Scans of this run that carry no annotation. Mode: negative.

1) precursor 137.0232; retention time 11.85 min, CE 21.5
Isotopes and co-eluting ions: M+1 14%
m/z 79.023=8,93.033=100,108.021=13,137.023=84.

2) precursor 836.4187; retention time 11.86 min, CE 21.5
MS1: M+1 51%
m/z 92.932=6,92.937=6,141.959=7,538.167=7,643.722=6,704.349=6,734.479=8,776.372=37,818.412=24,836.415=100.

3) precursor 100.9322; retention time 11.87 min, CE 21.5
m/z 99.924=30,100.898=1,100.925=25,100.932=100,100.963=1.

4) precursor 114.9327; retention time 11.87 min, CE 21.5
m/z 68.994=13,97.930=12,99.924=84,114.933=100.

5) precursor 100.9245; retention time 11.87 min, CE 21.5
m/z 99.924=34,100.902=1,100.925=29,100.932=100,100.965=1.

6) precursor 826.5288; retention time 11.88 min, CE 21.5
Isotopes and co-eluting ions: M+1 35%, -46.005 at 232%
m/z 68.994=14,112.984=100.

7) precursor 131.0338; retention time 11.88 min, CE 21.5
m/z 59.012=4,78.990=4,85.064=7,87.044=25,98.938=8,99.924=17,104.938=4,113.925=100,131.034=13.

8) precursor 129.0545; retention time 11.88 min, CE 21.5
m/z 70.955=100,70.959=31,76.894=16,84.937=24,85.028=39,99.924=64,101.023=18,116.023=18,129.054=28.

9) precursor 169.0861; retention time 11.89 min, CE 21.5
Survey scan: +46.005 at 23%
m/z 70.924=35,71.049=10,80.872=6,82.050=5,97.064=8,112.868=6,125.060=13,125.096=100,169.086=42.

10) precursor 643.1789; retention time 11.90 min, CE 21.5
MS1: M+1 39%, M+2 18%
m/z 100.932=17,103.950=2,115.919=49,116.876=2,158.975=100,285.124=2,363.195=4.

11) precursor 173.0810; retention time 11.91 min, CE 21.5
m/z 59.012=8,99.925=20,100.932=9,111.080=53,115.919=18,116.927=26,127.111=7,129.056=5,173.081=100.

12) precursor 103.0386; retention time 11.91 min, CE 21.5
m/z 57.033=100,59.049=21,99.924=29,100.924=58,103.038=37.

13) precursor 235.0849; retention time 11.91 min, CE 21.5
m/z 71.096=35,71.102=92,71.105=40,90.932=45,103.919=24,145.016=100,146.959=60,173.010=41,203.939=25,227.969=24.

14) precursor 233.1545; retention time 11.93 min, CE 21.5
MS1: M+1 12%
m/z 83.049=2,152.943=1,188.940=2,225.865=1,233.154=100.

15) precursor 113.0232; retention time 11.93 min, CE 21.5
m/z 68.994=100.

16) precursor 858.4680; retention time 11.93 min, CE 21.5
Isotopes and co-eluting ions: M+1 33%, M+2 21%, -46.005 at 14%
m/z 100.932=30,112.984=2,115.919=74,116.927=2,144.922=100,144.959=11,308.203=2.

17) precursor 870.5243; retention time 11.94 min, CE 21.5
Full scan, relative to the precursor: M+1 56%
m/z 71.073=6,98.938=14,113.925=41,115.920=2,156.980=100,158.974=4.

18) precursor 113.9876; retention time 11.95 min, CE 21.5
m/z 59.049=5,68.994=100,69.998=84,97.930=59,113.988=17.

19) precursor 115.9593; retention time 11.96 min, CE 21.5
m/z 99.924=100.

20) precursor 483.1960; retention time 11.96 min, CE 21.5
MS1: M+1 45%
m/z 53.050=5,71.896=5,100.932=21,115.919=36,158.974=100,200.130=7,219.276=11,359.374=5.

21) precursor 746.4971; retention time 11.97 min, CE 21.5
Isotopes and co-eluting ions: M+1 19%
m/z 52.944=6,239.201=100,241.217=27,255.233=13,256.235=6,277.218=12,278.221=14,279.224=11,555.548=6,746.497=95.

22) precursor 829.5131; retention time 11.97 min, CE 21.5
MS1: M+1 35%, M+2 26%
m/z 106.001=3,112.984=25,113.988=5,329.172=3,358.896=3,616.659=4,802.900=3,829.516=100.

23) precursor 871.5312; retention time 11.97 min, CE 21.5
m/z 71.098=4,71.103=5,98.938=10,100.932=16,113.925=25,115.919=34,156.980=62,157.984=5,158.974=100,871.543=9.

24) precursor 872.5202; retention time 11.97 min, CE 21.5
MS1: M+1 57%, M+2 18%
m/z 100.932=18,115.919=43,158.974=100.

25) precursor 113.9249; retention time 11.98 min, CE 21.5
m/z 57.977=1,60.963=1,68.994=19,69.998=19,78.977=1,97.930=11,113.925=100.

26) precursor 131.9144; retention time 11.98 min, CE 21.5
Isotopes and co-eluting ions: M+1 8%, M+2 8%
m/z 99.924=5,100.932=5,115.919=100.

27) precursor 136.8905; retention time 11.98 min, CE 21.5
m/z 54.001=1,93.033=18,136.891=100.

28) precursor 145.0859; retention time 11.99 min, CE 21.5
m/z 99.924=4,100.932=38,101.059=2,101.932=3,115.919=100,116.920=11,116.927=4.

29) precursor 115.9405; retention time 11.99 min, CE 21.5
m/z 70.990=9,99.924=100.

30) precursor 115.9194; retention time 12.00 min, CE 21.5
m/z 99.924=11,115.919=100.

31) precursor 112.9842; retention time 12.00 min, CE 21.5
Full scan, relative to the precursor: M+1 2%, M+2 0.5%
m/z 68.994=100,112.984=10.

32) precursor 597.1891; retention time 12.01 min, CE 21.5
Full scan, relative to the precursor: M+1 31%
m/z 70.958=12,70.961=3,100.932=19,112.984=13,115.919=48,158.975=100,198.916=2,266.918=2,279.346=2,542.941=3.

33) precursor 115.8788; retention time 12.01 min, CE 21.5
m/z 99.924=100,115.879=5.

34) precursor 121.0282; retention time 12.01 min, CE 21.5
m/z 94.028=4,110.937=3,121.028=100.

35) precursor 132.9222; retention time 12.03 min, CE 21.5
m/z 69.912=4,100.932=11,115.919=100,116.919=4,132.922=19.

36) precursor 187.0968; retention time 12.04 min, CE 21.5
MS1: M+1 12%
m/z 75.983=2,99.924=4,113.925=3,125.096=50,142.897=9,143.898=13,158.892=12,159.893=16,169.087=3,187.097=100.

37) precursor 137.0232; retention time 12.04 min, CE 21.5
m/z 54.793=8,56.828=9,59.686=8,62.396=7,70.431=59,93.033=91,119.531=7,137.023=100.

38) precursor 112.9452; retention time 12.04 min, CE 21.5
m/z 68.994=100.

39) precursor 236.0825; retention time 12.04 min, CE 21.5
m/z 87.924=10,91.930=19,103.919=25,103.930=7,174.009=35,176.024=66,178.040=100,190.927=9,203.942=11,236.083=24.

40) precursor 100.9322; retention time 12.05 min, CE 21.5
m/z 99.924=24,100.902=1,100.925=18,100.932=100,100.966=1.

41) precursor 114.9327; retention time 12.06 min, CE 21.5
m/z 68.994=9,97.930=13,99.924=94,114.933=100.

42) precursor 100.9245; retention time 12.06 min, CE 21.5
m/z 99.924=27,100.925=22,100.932=100,100.965=1.

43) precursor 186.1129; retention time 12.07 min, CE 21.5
m/z 125.096=63,141.090=3,141.904=3,142.897=8,158.892=16,186.113=100.

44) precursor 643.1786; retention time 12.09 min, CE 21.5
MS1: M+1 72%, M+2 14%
m/z 100.932=21,115.919=52,158.974=100,173.220=2,227.200=5,240.103=3,346.388=2,348.081=2,363.196=10,569.735=3.

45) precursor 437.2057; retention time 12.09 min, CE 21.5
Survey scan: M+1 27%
m/z 59.957=4,68.994=6,75.941=4,109.030=4,112.984=100,169.098=7,372.197=5,400.848=5.

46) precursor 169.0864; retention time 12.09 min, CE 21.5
m/z 71.049=8,77.872=8,97.065=13,125.059=17,125.096=100,169.086=56.

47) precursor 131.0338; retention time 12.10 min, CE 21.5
m/z 50.975=3,60.924=3,85.065=6,87.044=16,98.938=6,99.924=25,113.023=3,113.925=100,131.034=7.

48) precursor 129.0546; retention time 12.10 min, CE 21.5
m/z 57.081=14,71.096=25,71.101=43,71.104=25,84.937=18,85.028=45,99.924=100,100.925=21,119.117=15,129.054=17.

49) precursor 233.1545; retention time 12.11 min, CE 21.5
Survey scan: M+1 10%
m/z 72.951=1,83.048=1,129.018=1,179.941=1,188.942=1,197.922=1,200.940=1,233.154=100.

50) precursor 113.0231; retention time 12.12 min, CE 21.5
m/z 68.994=100.

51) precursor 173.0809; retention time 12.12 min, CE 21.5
m/z 59.012=11,71.044=9,71.048=11,99.925=11,111.080=43,115.919=10,116.927=14,127.111=5,129.091=9,173.081=100.

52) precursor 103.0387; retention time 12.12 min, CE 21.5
m/z 57.033=100,59.049=19,99.924=37,100.924=51,103.039=57.

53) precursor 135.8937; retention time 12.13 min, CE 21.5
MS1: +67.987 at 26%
m/z 71.096=6,71.100=19,71.104=10,84.880=5,93.033=8,130.826=4,135.894=100.

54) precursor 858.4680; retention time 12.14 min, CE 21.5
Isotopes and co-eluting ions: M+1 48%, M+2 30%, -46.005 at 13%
m/z 100.932=28,115.919=71,144.922=100,144.959=10.

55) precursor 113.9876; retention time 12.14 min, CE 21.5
m/z 59.049=4,68.994=100,69.998=82,78.889=3,97.930=60,113.988=16.

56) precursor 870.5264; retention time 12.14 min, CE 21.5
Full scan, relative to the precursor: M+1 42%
m/z 70.954=5,98.938=16,113.925=41,115.919=2,156.980=100,158.975=5.

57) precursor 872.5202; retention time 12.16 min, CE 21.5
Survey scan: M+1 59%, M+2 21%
m/z 100.932=19,115.919=43,158.974=100.

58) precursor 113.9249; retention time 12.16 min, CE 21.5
m/z 68.994=20,69.998=16,97.930=12,113.925=100.

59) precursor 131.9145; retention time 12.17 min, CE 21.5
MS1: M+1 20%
m/z 99.924=6,100.932=5,115.919=100.

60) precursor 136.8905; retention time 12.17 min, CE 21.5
m/z 64.990=2,69.924=3,69.928=15,93.033=19,94.890=2,136.891=100.

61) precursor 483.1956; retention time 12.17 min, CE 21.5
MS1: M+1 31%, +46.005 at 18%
m/z 100.932=18,115.919=41,158.975=100,169.056=5,211.887=4,389.236=5.

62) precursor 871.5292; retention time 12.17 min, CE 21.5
m/z 98.938=17,100.932=17,113.925=39,115.919=36,156.980=78,157.984=7,158.974=100,159.893=3,825.372=3,871.540=12.

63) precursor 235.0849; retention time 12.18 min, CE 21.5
m/z 70.905=100,90.932=52,102.932=36,103.919=22,106.927=19,145.015=88,146.959=66,173.011=30,176.025=18,202.938=42.

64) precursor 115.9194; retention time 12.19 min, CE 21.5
m/z 99.924=12,115.919=100.

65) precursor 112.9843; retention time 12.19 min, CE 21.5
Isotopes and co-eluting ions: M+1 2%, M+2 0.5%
m/z 68.994=100,112.984=10.

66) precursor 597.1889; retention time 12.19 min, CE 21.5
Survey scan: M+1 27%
m/z 68.924=24,68.928=31,68.994=2,100.932=17,112.984=14,115.919=50,158.974=100,241.211=2,521.042=2,560.359=2.

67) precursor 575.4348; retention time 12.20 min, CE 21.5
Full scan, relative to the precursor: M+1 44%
m/z 53.015=1,63.939=6,70.959=5,241.217=41,333.211=10,569.053=1,575.435=100.

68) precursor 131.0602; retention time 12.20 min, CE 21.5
m/z 85.064=7,87.044=9,98.938=5,99.924=26,113.925=100,131.060=68.

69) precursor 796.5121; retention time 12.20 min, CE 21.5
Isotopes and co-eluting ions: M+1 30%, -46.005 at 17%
m/z 112.984=3,279.201=4,279.233=100,279.265=2,534.283=6,629.217=2,663.048=3,706.286=2,764.492=6,796.514=62.

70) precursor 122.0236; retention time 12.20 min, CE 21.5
m/z 91.871=7,94.028=28,104.113=7,122.023=100.

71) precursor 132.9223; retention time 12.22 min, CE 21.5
m/z 100.932=11,115.919=100,116.920=6,132.922=19.

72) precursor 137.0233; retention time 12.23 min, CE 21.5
m/z 93.033=95,108.020=9,137.023=100.

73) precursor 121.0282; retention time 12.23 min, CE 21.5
m/z 70.075=12,70.079=13,94.029=4,121.028=100.

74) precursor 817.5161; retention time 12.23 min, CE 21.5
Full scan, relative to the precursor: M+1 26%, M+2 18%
m/z 67.999=1,71.099=4,71.103=2,72.009=1,74.923=1,177.149=1,192.136=1,196.081=1,771.463=2,817.515=100.

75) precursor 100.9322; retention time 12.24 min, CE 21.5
m/z 99.924=24,100.902=1,100.925=22,100.932=100,100.965=1.

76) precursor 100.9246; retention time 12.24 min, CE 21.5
m/z 99.924=30,100.900=1,100.925=25,100.932=100.

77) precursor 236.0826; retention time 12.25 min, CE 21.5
m/z 87.924=9,91.930=19,103.919=24,112.984=10,174.009=25,176.024=84,178.040=100,190.928=11,236.083=32.

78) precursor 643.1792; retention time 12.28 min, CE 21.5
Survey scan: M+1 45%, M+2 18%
m/z 78.958=4,100.932=26,115.919=53,152.994=5,158.974=100,227.201=8,363.195=13,391.228=6,451.378=10,459.066=4.

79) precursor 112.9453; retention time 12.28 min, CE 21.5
m/z 68.994=100.

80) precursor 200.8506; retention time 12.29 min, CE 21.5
m/z 71.102=7,99.924=100,156.894=11.

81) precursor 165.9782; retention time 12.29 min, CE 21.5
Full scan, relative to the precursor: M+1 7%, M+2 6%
m/z 57.974=1,70.099=4,134.006=2,165.978=100.

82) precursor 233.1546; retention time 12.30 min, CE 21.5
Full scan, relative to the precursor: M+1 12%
m/z 70.532=5,233.154=100.

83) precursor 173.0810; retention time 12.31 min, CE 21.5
m/z 59.012=12,99.924=17,111.080=58,115.039=4,115.920=23,116.927=20,127.112=5,129.091=6,129.878=5,173.081=100.

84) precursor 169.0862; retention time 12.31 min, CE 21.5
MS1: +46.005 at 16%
m/z 86.021=5,97.065=9,115.113=6,125.060=16,125.096=100,138.121=6,169.086=38.

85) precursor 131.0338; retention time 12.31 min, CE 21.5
m/z 58.931=3,77.052=2,85.065=6,87.044=15,98.938=5,99.924=26,113.925=100,131.034=10.

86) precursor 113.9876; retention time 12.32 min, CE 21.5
m/z 57.033=3,59.049=3,68.994=100,69.998=78,97.930=40,113.988=16.

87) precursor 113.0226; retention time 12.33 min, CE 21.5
m/z 68.994=100.

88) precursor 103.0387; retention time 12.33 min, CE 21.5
m/z 57.033=100,59.049=26,70.025=68,99.924=34,100.924=68,103.039=31.

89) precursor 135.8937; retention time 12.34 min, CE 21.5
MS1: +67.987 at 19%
m/z 93.033=7,99.924=5,135.894=100.

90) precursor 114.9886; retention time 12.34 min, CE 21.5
m/z 68.994=11,97.930=11,99.924=100.

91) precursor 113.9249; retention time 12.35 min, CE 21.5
m/z 57.033=1,59.049=1,68.994=33,69.998=27,86.023=1,97.930=13,113.925=100.

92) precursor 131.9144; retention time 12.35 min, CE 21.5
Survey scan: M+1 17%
m/z 69.926=5,99.924=6,100.932=6,115.919=100.

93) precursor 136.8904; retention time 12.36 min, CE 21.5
m/z 67.937=2,87.125=1,93.033=22,136.891=100.

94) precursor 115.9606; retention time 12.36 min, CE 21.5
m/z 70.952=10,99.924=100,115.957=4.

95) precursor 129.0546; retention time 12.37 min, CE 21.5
m/z 70.952=48,70.956=27,71.970=16,84.937=27,84.984=16,85.028=45,91.933=12,99.924=100,101.024=20,129.054=20.

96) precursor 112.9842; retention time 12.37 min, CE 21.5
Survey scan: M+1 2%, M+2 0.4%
m/z 68.994=100,112.984=10.

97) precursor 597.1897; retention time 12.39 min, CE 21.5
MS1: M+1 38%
m/z 91.873=4,100.932=18,104.984=4,106.957=5,112.984=12,115.919=40,158.974=100,160.052=4,421.271=4,456.333=4.

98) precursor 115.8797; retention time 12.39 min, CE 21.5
m/z 99.924=100,115.879=5.

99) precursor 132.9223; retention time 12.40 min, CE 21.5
m/z 69.914=4,100.932=10,115.919=100,116.920=4,132.922=20.

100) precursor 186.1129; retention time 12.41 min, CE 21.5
m/z 125.096=59,139.080=4,142.897=12,158.892=21,169.086=5,186.113=100.

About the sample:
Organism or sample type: Solanum lycopersicum
Acquired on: Thermo Q Exactive Plus Orbitrap
Extract: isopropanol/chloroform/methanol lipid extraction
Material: roots
Strain: Moneymaker
Treatment: hypoxia (48 h waterlogging)
Method: C30 reversed phase, negative mode
This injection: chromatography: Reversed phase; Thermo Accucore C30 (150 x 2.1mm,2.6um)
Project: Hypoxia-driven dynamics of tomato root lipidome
